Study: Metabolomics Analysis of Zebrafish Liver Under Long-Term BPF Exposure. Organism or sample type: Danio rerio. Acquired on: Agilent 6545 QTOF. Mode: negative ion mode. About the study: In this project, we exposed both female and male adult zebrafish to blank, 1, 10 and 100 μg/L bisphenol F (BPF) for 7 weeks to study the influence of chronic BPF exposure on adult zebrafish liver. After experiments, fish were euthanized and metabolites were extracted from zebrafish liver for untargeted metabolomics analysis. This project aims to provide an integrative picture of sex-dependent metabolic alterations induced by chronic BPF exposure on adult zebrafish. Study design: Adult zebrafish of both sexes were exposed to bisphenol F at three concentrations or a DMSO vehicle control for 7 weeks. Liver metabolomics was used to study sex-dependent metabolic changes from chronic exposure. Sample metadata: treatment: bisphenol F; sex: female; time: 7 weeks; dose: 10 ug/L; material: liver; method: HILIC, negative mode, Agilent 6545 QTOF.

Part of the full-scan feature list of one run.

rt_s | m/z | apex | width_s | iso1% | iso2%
282 | 300.0 | 7.3e2 | 13 | - | -
283 | 272.9 | 3.8e3 | 10 | - | -
284 | 202.1 | 2.5e3 | 10 | - | -
286 | 366.1 | 5.9e2 | 11 | - | -
288 | 173.0 | 2.9e3 | 7 | - | -
288 | 116.9 | 1.1e3 | 9 | - | -
288 | 171.0 | 7.4e2 | 38 | - | -
288 | 154.9 | 5.7e2 | 4 | - | -
288 | 236.1 | 5.3e2 | 6 | - | -
289 | 194.9 | 1.5e3 | 10 | - | -
289 | 88.0 | 5.0e2 | 5 | - | -
290 | 105.0 | 6.8e2 | 6 | - | -
291 | 171.1 | 1.7e3 | 6 | - | -
292 | 286.9 | 6.6e2 | 11 | - | -
292 | 125.9 | 5.9e2 | 8 | - | -
293 | 208.9 | 5.7e3 | 13 | - | -
293 | 116.1 | 2.9e3 | 4 | - | -
294 | 173.1 | 1.4e3 | 7 | - | -
295 | 210.9 | 2.4e3 | 13 | - | -
295 | 246.1 | 1.1e3 | 10 | - | -
295 | 113.0 | 6.6e2 | 35 | - | -
295 | 245.1 | 4.9e2 | 5 | - | -
296 | 227.0 | 9.2e3 | 13 | 7 | -
296 | 116.1 | 5.1e3 | 6 | - | -
296 | 229.0 | 3.2e3 | 14 | - | -
296 | 134.9 | 1.6e3 | 10 | - | -
296 | 256.1 | 1.1e3 | 12 | - | -
296 | 132.0 | 1.1e3 | 7 | - | -
296 | 132.9 | 1.0e3 | 8 | - | -
296 | 134.9 | 9.5e2 | 9 | - | -
296 | 131.0 | 8.0e2 | 8 | - | -
296 | 199.8 | 6.8e2 | 8 | - | -
296 | 226.0 | 5.4e2 | 14 | - | -
296 | 209.9 | 5.3e2 | 14 | - | -
297 | 97.0 | 2.4e4 | 8 | - | -
297 | 99.0 | 7.4e3 | 8 | - | -
297 | 195.8 | 1.1e3 | 8 | - | -
297 | 209.0 | 5.3e2 | 17 | - | -
297 | 136.9 | 4.8e2 | 6 | - | -
298 | 173.0 | 8.5e3 | 26 | 7 | 10
